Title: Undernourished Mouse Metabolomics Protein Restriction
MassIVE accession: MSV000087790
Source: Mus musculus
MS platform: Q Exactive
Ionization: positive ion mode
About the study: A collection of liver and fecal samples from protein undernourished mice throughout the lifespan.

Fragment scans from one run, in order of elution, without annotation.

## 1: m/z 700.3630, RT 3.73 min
++++ (50-100%): 70.0663 / 86.0978 / 230.1171. +++ (15-50%): 72.0819 / 84.0458 / 102.0565 / 231.1011 / 259.0963 / 372.1829 / 471.2491. ++ (4-15%): 133.0632 / 167.0841 / 213.0892 / 241.0851.

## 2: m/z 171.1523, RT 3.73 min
++++ (50-100%): 72.0455 / 89.0723 / 171.1519. +++ (15-50%): 55.0555 / 83.0868 / 148.9797. ++ (4-15%): 89.9413 / 107.9519 / 111.0460 / 125.9627 / 126.0936 / 130.9683.

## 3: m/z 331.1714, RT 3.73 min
++++ (50-100%): 173.1312. +++ (15-50%): 72.0819 / 74.0612 / 86.0977 / 101.0725 / 128.1090 / 201.1265. ++ (4-15%): 56.0506 / 58.0662 / 84.0457 / 129.1044 / 203.1304 / 259.1950. + (0-4%): 121.1031.

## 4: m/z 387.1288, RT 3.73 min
++++ (50-100%): 136.0779 / 164.0732 / 182.0841. ++ (4-15%): 70.0662 / 86.0979 / 124.0777 / 126.0934 / 138.0935 / 152.0734 / 307.1703. + (0-4%): 72.0819 / 84.0823 / 116.0726 / 170.0845.

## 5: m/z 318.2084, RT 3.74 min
++++ (50-100%): 72.0819 / 159.1153. +++ (15-50%): 60.0455 / 86.0978 / 87.0567 / 114.0932 / 187.1106. ++ (4-15%): 55.0554 / 132.1037. + (0-4%): 70.0298 / 86.0248 / 96.0823 / 173.1313 / 231.1737.

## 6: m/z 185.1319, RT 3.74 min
++++ (50-100%): 126.0934. +++ (15-50%): 55.0554 / 83.0868 / 116.9739 / 117.9817 / 185.1315. ++ (4-15%): 69.0346 / 114.9583 / 115.9660 / 132.9688 / 161.9722 / 168.1046. + (0-4%): 58.9437 / 143.9611.

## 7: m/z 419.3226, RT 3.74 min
++++ (50-100%): 71.0867 / 149.0258. +++ (15-50%): 57.0711 / 85.1025 / 339.2325. ++ (4-15%): 69.0710 / 72.0818 / 84.0822 / 86.0978 / 116.0727 / 127.1505 / 219.9433 / 220.2427 / 276.1998.

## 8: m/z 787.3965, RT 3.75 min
++++ (50-100%): 70.0663 / 189.0899 / 217.0851 / 230.1171. +++ (15-50%): 60.0455 / 84.0458 / 86.0979 / 102.0565 / 126.0570 / 154.0523 / 171.0793 / 346.1300 / 459.2154 / 558.2866.

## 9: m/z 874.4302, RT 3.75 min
++++ (50-100%): 70.0663 / 84.0457 / 102.0566 / 230.1164. +++ (15-50%): 60.0455 / 72.0820 / 86.0979 / 129.0680 / 157.0631 / 199.0743 / 286.1070 / 329.1875 / 546.2485 / 645.3184.

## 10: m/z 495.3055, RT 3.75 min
++++ (50-100%): 495.3041. +++ (15-50%): 84.0821 / 100.0773 / 112.1139 / 155.1204 / 225.0946. ++ (4-15%): 56.0506 / 58.0663 / 98.0980 / 113.0727 / 213.0941 / 253.0895 / 271.1001 / 466.2788.

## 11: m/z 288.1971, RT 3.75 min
++++ (50-100%): 72.0819 / 129.1043. +++ (15-50%): 86.0978 / 132.1041 / 157.0997. ++ (4-15%): 55.0554. + (0-4%): 143.1203 / 171.1160 / 189.1261 / 288.1945.

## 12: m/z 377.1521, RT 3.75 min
++++ (50-100%): 243.0914 / 377.1512. +++ (15-50%): 172.0897 / 216.0802. ++ (4-15%): 57.0347 / 69.0347 / 71.0139 / 71.0503 / 81.0347 / 86.0978 / 99.0456 / 198.0700 / 200.1429 / 201.1266.

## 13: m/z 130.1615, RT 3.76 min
++++ (50-100%): 88.1134 / 130.1611. ++ (4-15%): 57.0710 / 74.0248 / 74.0976 / 87.0055. + (0-4%): 77.9999 / 84.0456 / 84.0822 / 85.0660 / 86.0977 / 89.9412 / 107.9520 / 113.9657.

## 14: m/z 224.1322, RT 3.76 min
++++ (50-100%): 93.0714 / 224.1317. +++ (15-50%): 58.0663 / 79.0555 / 91.0557 / 121.0668 / 165.0572. ++ (4-15%): 60.0819 / 95.0506 / 119.0511 / 200.9757. + (0-4%): 77.0397 / 113.9655 / 155.9770.

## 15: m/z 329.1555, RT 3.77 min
++++ (50-100%): 136.0779. +++ (15-50%): 91.0556 / 119.0510. ++ (4-15%): 70.0663 / 116.0725 / 120.0827 / 166.0890 / 329.1544. + (0-4%): 72.0820 / 86.0978 / 121.0667 / 129.1042 / 143.8608 / 244.9260.

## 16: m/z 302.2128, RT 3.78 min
++++ (50-100%): 72.0819 / 143.1202. +++ (15-50%): 171.1155. ++ (4-15%): 55.0554 / 86.0978 / 132.1039. + (0-4%): 100.0774 / 157.1365 / 231.1740.

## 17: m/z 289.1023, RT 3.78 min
++++ (50-100%): 72.0819 / 129.1043 / 289.1014. +++ (15-50%): 86.0977 / 157.0996. ++ (4-15%): 73.0852 / 130.1080 / 132.1041 / 158.1033. + (0-4%): 55.0554 / 87.1013 / 133.1074 / 189.1266 / 243.0946.

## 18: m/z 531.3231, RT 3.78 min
++++ (50-100%): 72.0819. +++ (15-50%): 86.0978 / 117.1042 / 228.1377 / 299.1751. ++ (4-15%): 55.0554 / 70.0663 / 74.0611 / 84.0457 / 84.0821 / 102.0567 / 129.1043 / 203.0850 / 211.1107.

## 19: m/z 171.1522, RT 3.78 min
++++ (50-100%): 72.0455 / 89.0723 / 171.1518. +++ (15-50%): 55.0553 / 72.0821 / 83.0868 / 148.9794. ++ (4-15%): 89.9412 / 107.0874 / 107.9524 / 111.0460 / 130.9686. + (0-4%): 74.9622 / 86.0979.

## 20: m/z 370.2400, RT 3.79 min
++++ (50-100%): 110.0730 / 370.2389. +++ (15-50%): 156.0791 / 324.2331. ++ (4-15%): 83.0616 / 93.0462 / 95.0619 / 112.0887. + (0-4%): 55.0554 / 67.0555 / 69.0711 / 81.0713 / 95.0869 / 111.0572.

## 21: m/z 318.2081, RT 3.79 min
++++ (50-100%): 72.0819 / 159.1153. +++ (15-50%): 60.0455 / 86.0978 / 114.0932 / 187.1106. ++ (4-15%): 55.0553 / 87.0566 / 132.1039 / 173.1311 / 219.1376. + (0-4%): 96.0822 / 201.1252 / 318.2069.

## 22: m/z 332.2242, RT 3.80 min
++++ (50-100%): 173.1312 / 201.1266. +++ (15-50%): 72.0819 / 74.0612 / 86.0978 / 101.0726 / 128.1089. ++ (4-15%): 55.0553 / 56.0506 / 84.0455 / 110.0982 / 129.1042 / 203.1308 / 259.1941.

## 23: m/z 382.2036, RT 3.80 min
++++ (50-100%): 136.0779 / 223.1111. +++ (15-50%): 60.0455 / 87.0566 / 178.0887 / 251.1064. ++ (4-15%): 86.0978 / 91.0557 / 110.0733 / 119.0510 / 132.1039 / 135.0699 / 160.0783 / 295.1695.

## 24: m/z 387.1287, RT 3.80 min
++++ (50-100%): 136.0780 / 164.0732 / 182.0842. +++ (15-50%): 138.0934. ++ (4-15%): 72.0818 / 86.0977 / 120.0827 / 124.0778 / 126.0932 / 152.0727 / 307.1686. + (0-4%): 70.0662 / 116.0726 / 368.9439.

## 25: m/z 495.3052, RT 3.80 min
++++ (50-100%): 495.3040. +++ (15-50%): 84.0821 / 100.0773 / 112.1139 / 155.1204 / 225.0943. ++ (4-15%): 56.0506 / 58.0663 / 98.0980 / 113.0726 / 213.0943 / 253.0893 / 271.1002 / 466.2773.

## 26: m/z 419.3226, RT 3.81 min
++++ (50-100%): 71.0867 / 72.0819 / 85.1025 / 149.0257. +++ (15-50%): 57.0710 / 143.1202. ++ (4-15%): 84.0823 / 86.0977 / 89.0357 / 127.1501 / 167.0378 / 171.1158 / 245.1652 / 249.1311.

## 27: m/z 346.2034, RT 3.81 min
++++ (50-100%): 72.0819 / 187.1106. +++ (15-50%): 86.0978 / 142.0884 / 215.1056. ++ (4-15%): 55.0552 / 88.0407 / 127.0887 / 132.1040 / 169.1000 / 201.1272 / 247.1321. + (0-4%): 84.0822 / 134.0836.

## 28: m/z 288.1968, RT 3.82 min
++++ (50-100%): 72.0819 / 129.1043. +++ (15-50%): 86.0977 / 132.1040 / 157.0997. ++ (4-15%): 55.0554. + (0-4%): 143.1201 / 189.1261 / 288.1971.

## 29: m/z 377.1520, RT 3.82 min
++++ (50-100%): 243.0913 / 377.1509. +++ (15-50%): 172.0896. ++ (4-15%): 56.0506 / 57.0347 / 61.0295 / 69.0347 / 81.0347 / 99.0456 / 170.0952 / 198.0694 / 200.0850 / 216.0799 / 218.0988.

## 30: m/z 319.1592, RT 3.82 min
++++ (50-100%): 149.0621. +++ (15-50%): 72.0819 / 173.0987. ++ (4-15%): 60.0456 / 86.0976 / 121.0666 / 123.0457 / 145.0673 / 147.0829 / 159.1151 / 187.1101 / 191.1096 / 219.1378 / 255.1055.

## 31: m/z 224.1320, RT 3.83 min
++++ (50-100%): 93.0714 / 224.1316. +++ (15-50%): 79.0555 / 91.0557 / 121.0668 / 165.0572. ++ (4-15%): 58.0662 / 60.0819 / 95.0504 / 105.0463 / 119.0509. + (0-4%): 103.0559 / 155.9774 / 200.9754.

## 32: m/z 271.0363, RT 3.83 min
++++ (50-100%): 92.0510 / 108.0461 / 156.0138. +++ (15-50%): 271.0355. ++ (4-15%): 65.0397 / 68.0505 / 110.0620 / 116.0292. + (0-4%): 81.0714 / 107.0868.

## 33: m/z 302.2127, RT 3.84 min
++++ (50-100%): 72.0819. +++ (15-50%): 86.0977 / 143.1201 / 171.1155. ++ (4-15%): 55.0554 / 132.1041 / 203.1421. + (0-4%): 157.1357 / 185.1315 / 231.1735 / 302.2119.

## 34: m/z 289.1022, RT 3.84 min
++++ (50-100%): 289.1015. +++ (15-50%): 72.0819 / 129.1042. ++ (4-15%): 86.0978 / 157.0995. + (0-4%): 55.0553 / 73.0852 / 130.1079 / 132.1042 / 158.1025 / 197.0744 / 243.0946 / 271.0905 / 272.0743.

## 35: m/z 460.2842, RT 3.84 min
++++ (50-100%): 86.0977 / 147.0788 / 173.1312. +++ (15-50%): 84.0457 / 130.0520 / 201.1264 / 260.1642. ++ (4-15%): 60.0456 / 70.0663 / 72.0820 / 87.0566 / 128.1090 / 314.2118. + (0-4%): 243.1370.

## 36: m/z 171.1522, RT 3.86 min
++++ (50-100%): 72.0456 / 89.0724 / 171.1518. +++ (15-50%): 55.0554 / 72.0818 / 83.0869 / 148.9797. ++ (4-15%): 89.9413 / 93.0713 / 100.1134 / 107.9521 / 111.0459 / 125.0983 / 130.9686.

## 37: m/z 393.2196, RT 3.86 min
++++ (50-100%): 72.0819 / 120.0828. +++ (15-50%): 83.0616 / 84.0457 / 117.1040 / 138.0936 / 166.0889 / 182.1314 / 183.1157 / 228.1373 / 375.2077. ++ (4-15%): 86.0977 / 200.1431 / 211.1105.

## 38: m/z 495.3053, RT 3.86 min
++++ (50-100%): 495.3041. +++ (15-50%): 84.0822 / 100.0773 / 112.1139 / 155.1203 / 225.0948. ++ (4-15%): 72.0819 / 113.0729 / 213.0947 / 253.0894 / 271.0988 / 421.2184 / 466.2773 / 478.2788.

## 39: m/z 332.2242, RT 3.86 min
++++ (50-100%): 72.0819 / 201.1267. +++ (15-50%): 74.0612 / 86.0978 / 128.1090 / 173.1313 / 233.1533. ++ (4-15%): 55.0554 / 121.1029 / 129.1046 / 132.1040 / 187.1472 / 203.1313 / 259.1947.

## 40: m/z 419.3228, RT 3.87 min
++++ (50-100%): 71.0867 / 85.1025 / 149.0257. +++ (15-50%): 57.0710 / 72.0820. ++ (4-15%): 74.0613 / 86.0977 / 127.1505 / 130.0889 / 189.8601 / 231.1732.

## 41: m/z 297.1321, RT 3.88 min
++++ (50-100%): 56.0506 / 104.0545. +++ (15-50%): 61.0118 / 120.0828. ++ (4-15%): 91.0556 / 166.0897 / 249.1261. + (0-4%): 74.0613 / 85.0407 / 87.9306 / 107.8504 / 279.1079.

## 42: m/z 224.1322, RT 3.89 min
++++ (50-100%): 93.0714 / 224.1316. +++ (15-50%): 79.0555 / 91.0556 / 121.0667 / 165.0572. ++ (4-15%): 58.0663 / 60.0820 / 95.0506 / 119.0510. + (0-4%): 103.0557 / 105.0462 / 155.9771 / 200.9751.

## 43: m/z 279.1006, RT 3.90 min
++++ (50-100%): 279.1004. +++ (15-50%): 92.0523 / 108.0476 / 120.0845 / 124.0908 / 149.0279 / 156.0161 / 204.0500 / 219.0636. ++ (4-15%): 122.0751 / 201.0527 / 213.1202. + (0-4%): 65.0406 / 95.0632.

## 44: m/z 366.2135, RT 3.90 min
++++ (50-100%): 72.0830 / 136.0800 / 173.1336 / 201.1294. +++ (15-50%): 74.0623 / 101.0740 / 120.0846 / 128.1107 / 207.1188. ++ (4-15%): 56.0514 / 86.0989 / 166.0914 / 235.1151 / 267.1401.

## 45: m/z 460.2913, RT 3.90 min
++++ (50-100%): 86.0990 / 147.0809 / 173.1337. +++ (15-50%): 130.0538 / 201.1291 / 260.1685. ++ (4-15%): 60.0464 / 72.0830 / 84.0469 / 87.0580 / 128.1108 / 243.1411 / 314.2167 / 460.2976.

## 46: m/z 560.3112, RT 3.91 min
++++ (50-100%): 86.0990. +++ (15-50%): 72.0830 / 162.0811 / 187.0772 / 261.1530 / 300.1645. ++ (4-15%): 84.0470 / 84.0832 / 102.0583 / 141.0702 / 144.0701 / 159.0816 / 371.2396 / 399.2350.

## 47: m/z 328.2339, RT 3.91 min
++++ (50-100%): 70.0673. +++ (15-50%): 72.0830 / 116.0742 / 169.1387 / 197.1345. ++ (4-15%): 328.2325. + (0-4%): 55.0562 / 86.0989 / 168.0706 / 229.1615 / 231.1764 / 235.1429 / 276.7999 / 311.1361.

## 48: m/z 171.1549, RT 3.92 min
++++ (50-100%): 72.0466 / 89.0737 / 171.1544. +++ (15-50%): 55.0562 / 83.0881 / 148.9815. ++ (4-15%): 72.0829 / 89.9428 / 107.9537 / 130.9706. + (0-4%): 59.9926 / 111.0844 / 122.0096.

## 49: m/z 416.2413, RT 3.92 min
++++ (50-100%): 216.1296 / 416.2401. +++ (15-50%): 72.0830 / 81.0725 / 84.0833 / 99.0471 / 110.0748 / 115.0423 / 123.1207 / 145.0540 / 159.0699 / 202.1139. ++ (4-15%): 70.0673 / 164.0755.

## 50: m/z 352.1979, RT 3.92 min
++++ (50-100%): 72.0830 / 159.1178. +++ (15-50%): 60.0465 / 114.0951 / 120.0846 / 166.0916 / 187.1136. ++ (4-15%): 55.0561 / 86.0990 / 87.0580 / 253.1258 / 274.1013. + (0-4%): 151.0426 / 166.0793.

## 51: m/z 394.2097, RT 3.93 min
++++ (50-100%): 72.0830. +++ (15-50%): 84.0470 / 120.0846 / 166.0913 / 201.1297 / 229.1245. ++ (4-15%): 55.0562 / 86.0989 / 102.0583 / 183.1190 / 277.1253. + (0-4%): 138.0951 / 156.1075 / 231.1205.

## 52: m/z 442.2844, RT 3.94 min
++++ (50-100%): 72.0830 / 107.0525 / 206.1240 / 442.2834. ++ (4-15%): 84.0836 / 86.0990 / 100.0787 / 149.0644 / 205.1399 / 220.1407 / 276.2149 / 277.2000 / 294.2275 / 425.2563.

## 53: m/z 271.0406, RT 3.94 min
++++ (50-100%): 92.0523 / 108.0477 / 156.0161. +++ (15-50%): 271.0396. ++ (4-15%): 65.0407 / 68.0518 / 110.0635 / 116.0315. + (0-4%): 81.0726 / 133.8329.

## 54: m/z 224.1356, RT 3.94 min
++++ (50-100%): 93.0728 / 224.1349. +++ (15-50%): 79.0567 / 91.0570 / 121.0686 / 165.0596. ++ (4-15%): 58.0672 / 60.0829 / 105.0479 / 119.0528. + (0-4%): 77.0410 / 95.0521 / 113.9675 / 155.9793.

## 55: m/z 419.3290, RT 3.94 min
++++ (50-100%): 57.0719 / 71.0878 / 85.1038 / 149.0280. ++ (4-15%): 72.0830 / 74.0622 / 84.0836 / 86.0991 / 118.9742 / 121.0320 / 127.1521.

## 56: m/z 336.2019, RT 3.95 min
++++ (50-100%): 72.0830 / 143.1224. +++ (15-50%): 120.0845 / 166.0914 / 171.1181. ++ (4-15%): 55.0562 / 237.1306. + (0-4%): 56.0516 / 104.0561 / 159.0961 / 170.0651 / 177.0911 / 205.0865 / 319.1176.

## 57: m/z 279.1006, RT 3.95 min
++++ (50-100%): 120.0845 / 279.1005. +++ (15-50%): 86.0991 / 92.0524 / 108.0477 / 124.0908 / 149.0279 / 156.0162 / 204.0501 / 219.0636. ++ (4-15%): 65.0407 / 122.0747 / 201.0524. + (0-4%): 233.1724.

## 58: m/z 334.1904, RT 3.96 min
++++ (50-100%): 56.0515 / 104.0561 / 175.0954 / 203.0913. +++ (15-50%): 61.0127 / 86.0990 / 127.0907 / 130.0728 / 132.1059 / 203.1453. ++ (4-15%): 74.0624 / 157.1391 / 158.0677 / 334.1895.

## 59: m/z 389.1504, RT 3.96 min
++++ (50-100%): 136.0800 / 164.0758 / 182.0868. +++ (15-50%): 83.0880 / 86.0990 / 126.0950 / 173.1339 / 291.1795. ++ (4-15%): 55.0562 / 72.0830 / 166.0915 / 189.1296 / 201.1304 / 309.1901.

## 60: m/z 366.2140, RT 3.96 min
++++ (50-100%): 72.0830 / 173.1338 / 201.1296. +++ (15-50%): 74.0622 / 120.0846 / 128.1104 / 166.0915 / 267.1414. ++ (4-15%): 55.0562 / 56.0514 / 101.0738 / 136.0799 / 138.0962 / 278.8675.

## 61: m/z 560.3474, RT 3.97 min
++++ (50-100%): 86.0990. +++ (15-50%): 72.0830 / 185.1705 / 213.1663. ++ (4-15%): 84.0469 / 102.0581 / 132.1060 / 162.0814 / 187.0771 / 261.1522 / 300.1644 / 330.1757 / 342.2126 / 348.1875.

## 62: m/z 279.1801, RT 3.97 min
++++ (50-100%): 86.0991. +++ (15-50%): 120.0845 / 124.0908 / 149.0280 / 204.0501. ++ (4-15%): 69.0721 / 92.0524 / 108.0477 / 156.0161 / 166.0910 / 201.0525 / 219.0636 / 279.1777. + (0-4%): 213.1201.

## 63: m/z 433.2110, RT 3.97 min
++++ (50-100%): 308.1222. +++ (15-50%): 71.0878 / 74.0623 / 149.0279 / 162.0966 / 216.1083 / 262.1152 / 290.1122. ++ (4-15%): 57.0718 / 72.0830 / 85.1038 / 173.1341 / 233.1568 / 244.1034.

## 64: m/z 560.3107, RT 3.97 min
++++ (50-100%): 86.0991. +++ (15-50%): 72.0830 / 132.1060 / 185.1705 / 213.1663. ++ (4-15%): 84.0469 / 102.0581 / 126.0589 / 187.0772 / 261.1523 / 300.1643 / 330.1759 / 342.2119 / 348.1864.

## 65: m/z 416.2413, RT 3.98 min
++++ (50-100%): 202.1139 / 416.2402. +++ (15-50%): 70.0673 / 81.0724 / 84.0834 / 99.0473 / 102.0945 / 123.1206 / 145.0540 / 159.0701 / 216.1294. ++ (4-15%): 86.0992 / 101.0263 / 115.0425.

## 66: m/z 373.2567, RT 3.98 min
++++ (50-100%): 86.0991 / 132.1060. +++ (15-50%): 83.0629 / 84.0470 / 116.0744 / 129.0699 / 196.1504 / 197.1344 / 214.1622 / 242.1574 / 355.2438. ++ (4-15%): 69.0720 / 72.0830 / 224.1462.

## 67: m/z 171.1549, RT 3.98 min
++++ (50-100%): 72.0467 / 89.0737 / 171.1544. +++ (15-50%): 55.0562 / 83.0882 / 130.9704 / 148.9818. ++ (4-15%): 72.0830 / 89.9425 / 107.9538 / 111.0478 / 111.0836 / 125.0994. + (0-4%): 57.0093.

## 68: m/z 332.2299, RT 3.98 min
++++ (50-100%): 86.0991 / 173.1338. +++ (15-50%): 60.0464 / 201.1297. ++ (4-15%): 69.0721 / 72.0830 / 87.0580 / 121.1050 / 128.1110 / 132.1060 / 139.1157 / 203.1342 / 259.1984. + (0-4%): 93.0729.

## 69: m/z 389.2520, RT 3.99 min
++++ (50-100%): 86.0990. +++ (15-50%): 164.0757 / 173.1338 / 182.0869 / 189.1292 / 201.1295. ++ (4-15%): 60.0463 / 83.0878 / 87.0579 / 126.0958 / 128.1109 / 136.0799 / 314.2163. + (0-4%): 55.0561.

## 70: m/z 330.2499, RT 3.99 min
++++ (50-100%): 72.0830. +++ (15-50%): 171.1545 / 199.1502. ++ (4-15%): 55.0563 / 86.0991. + (0-4%): 132.1057 / 185.1709 / 213.1669 / 231.1776 / 284.0999.

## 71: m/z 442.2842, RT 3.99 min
++++ (50-100%): 72.0831 / 107.0525 / 206.1239 / 442.2831. +++ (15-50%): 205.1398. ++ (4-15%): 58.0670 / 70.0674 / 86.0990 / 100.0787 / 102.0945 / 149.0643 / 276.2157 / 294.2263 / 425.2531.

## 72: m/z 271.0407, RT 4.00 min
++++ (50-100%): 92.0523 / 108.0477 / 156.0162. +++ (15-50%): 271.0394. ++ (4-15%): 65.0407 / 68.0516 / 110.0636 / 116.0314. + (0-4%): 81.0722 / 95.0892 / 114.9400 / 196.1940 / 235.1400 / 248.2823.

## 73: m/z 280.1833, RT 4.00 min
++++ (50-100%): 86.0991. +++ (15-50%): 87.1024. ++ (4-15%): 69.0720 / 70.0755 / 92.0522 / 108.0476 / 120.0844 / 121.0879 / 124.0907 / 149.0278 / 150.0314 / 204.0501 / 220.0665 / 280.1823.

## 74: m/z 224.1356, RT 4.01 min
++++ (50-100%): 93.0728 / 224.1350. +++ (15-50%): 79.0567 / 91.0571 / 121.0687 / 165.0596. ++ (4-15%): 58.0672 / 60.0829 / 119.0529. + (0-4%): 77.0408 / 95.0520 / 113.9670 / 155.9802 / 200.9787.

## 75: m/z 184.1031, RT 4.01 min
++++ (50-100%): 124.0796. +++ (15-50%): 96.0838 / 110.0635 / 138.0958 / 166.0914 / 184.1026. ++ (4-15%): 95.0887. + (0-4%): 81.0723 / 93.0728 / 96.0474 / 97.0555 / 106.0683 / 122.1003 / 123.0838.

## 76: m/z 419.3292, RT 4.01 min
++++ (50-100%): 71.0878 / 149.0281. +++ (15-50%): 57.0719 / 85.1039 / 86.0992. ++ (4-15%): 72.0832 / 84.0835 / 127.1521 / 167.0369 / 197.0890 / 276.2042 / 339.2395. + (0-4%): 58.9151 / 121.0315.

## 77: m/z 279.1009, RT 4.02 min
++++ (50-100%): 86.0991. +++ (15-50%): 124.0908 / 204.0501 / 279.1003. ++ (4-15%): 69.0721 / 92.0523 / 108.0477 / 120.0846 / 149.0280 / 156.0161 / 166.0916 / 201.0527 / 219.0632. + (0-4%): 213.1188.

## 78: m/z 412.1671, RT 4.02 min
++++ (50-100%): 56.0515 / 104.0561 / 120.0844 / 247.0820. +++ (15-50%): 61.0127 / 166.0915 / 174.0637 / 201.0747 / 219.0860 / 281.1221. ++ (4-15%): 88.0421 / 126.0588 / 175.0931 / 235.1153.

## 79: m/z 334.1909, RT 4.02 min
++++ (50-100%): 56.0515 / 104.0561 / 175.0954 / 203.0911. +++ (15-50%): 61.0126 / 86.0990 / 130.0725 / 132.1061 / 203.1454. ++ (4-15%): 81.0725 / 158.0674 / 221.0995 / 280.0337 / 334.1888.

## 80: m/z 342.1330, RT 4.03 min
++++ (50-100%): 225.1191 / 307.0937. +++ (15-50%): 109.0316 / 161.1013 / 189.0966 / 207.1077 / 209.1240 / 227.1350. ++ (4-15%): 107.0526 / 111.0476 / 133.1051 / 163.1166 / 171.0854 / 191.1124.

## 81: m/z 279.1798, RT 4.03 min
++++ (50-100%): 86.0991. +++ (15-50%): 108.0477 / 124.0908 / 149.0279 / 204.0500. ++ (4-15%): 69.0721 / 92.0523 / 120.0846 / 156.0163 / 166.0916 / 201.0526 / 219.0637 / 279.1772. + (0-4%): 122.0752.

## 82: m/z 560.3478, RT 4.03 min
++++ (50-100%): 86.0990. +++ (15-50%): 72.0830 / 132.1056 / 185.1706 / 213.1672. ++ (4-15%): 70.0674 / 84.0471 / 102.0580 / 171.0812 / 219.1400 / 312.1645 / 330.1754 / 342.2119 / 348.1861.

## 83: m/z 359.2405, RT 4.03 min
++++ (50-100%): 86.0990 / 200.1455. +++ (15-50%): 141.1067 / 155.1224 / 228.1411. ++ (4-15%): 69.0721 / 70.0674 / 87.0582 / 96.0838 / 98.0264 / 132.1057 / 183.1188. + (0-4%): 85.0423 / 138.0958.

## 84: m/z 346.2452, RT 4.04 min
++++ (50-100%): 187.1499. +++ (15-50%): 74.0622 / 86.0991 / 101.0742 / 215.1456. ++ (4-15%): 56.0514 / 58.0672 / 69.0721 / 70.0674 / 84.0471 / 142.1271 / 143.1225. + (0-4%): 233.1557 / 328.1952.

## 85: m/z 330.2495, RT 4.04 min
++++ (50-100%): 72.0830. +++ (15-50%): 171.1544 / 199.1501. ++ (4-15%): 55.0562 / 86.0991 / 231.1773. + (0-4%): 132.1060 / 276.0285 / 284.1006.

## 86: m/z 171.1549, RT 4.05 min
++++ (50-100%): 72.0466 / 89.0736 / 171.1545. +++ (15-50%): 55.0562 / 83.0880. ++ (4-15%): 79.0566 / 89.9428 / 93.0731 / 105.1142 / 107.0888 / 111.0841 / 130.9702 / 148.9817 / 153.0959.

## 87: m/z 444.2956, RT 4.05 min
++++ (50-100%): 86.0991 / 89.0737 / 200.1092. +++ (15-50%): 72.0830 / 166.0551 / 183.0824 / 245.1932 / 313.1962. ++ (4-15%): 70.0674 / 84.0470 / 214.1251 / 229.1614 / 399.7928 / 444.2944.

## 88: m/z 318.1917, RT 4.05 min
++++ (50-100%): 86.0991. +++ (15-50%): 146.0645 / 188.0766 / 205.1038 / 318.1906. ++ (4-15%): 69.0721. + (0-4%): 51.9241 / 59.0464 / 118.0690 / 132.0851 / 141.1068 / 144.0854 / 159.0962 / 270.2101.

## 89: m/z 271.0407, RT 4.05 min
++++ (50-100%): 92.0524 / 108.0478 / 156.0161. +++ (15-50%): 271.0402. ++ (4-15%): 65.0406 / 68.0516 / 110.0636 / 116.0315 / 235.1385. + (0-4%): 107.0892 / 152.1006 / 154.0652 / 225.7919.

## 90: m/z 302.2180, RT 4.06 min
++++ (50-100%): 86.0991. +++ (15-50%): 143.1222. ++ (4-15%): 69.0720 / 132.1060 / 171.1182 / 189.1288. + (0-4%): 75.0577 / 114.9702 / 141.8871 / 256.1259.

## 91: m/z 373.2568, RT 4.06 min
++++ (50-100%): 86.0991. +++ (15-50%): 83.0630 / 84.0469 / 132.1059 / 242.1571. ++ (4-15%): 69.0720 / 101.0742 / 126.0259 / 131.1220 / 157.1381 / 196.1509 / 197.1344 / 214.1617 / 355.2419.
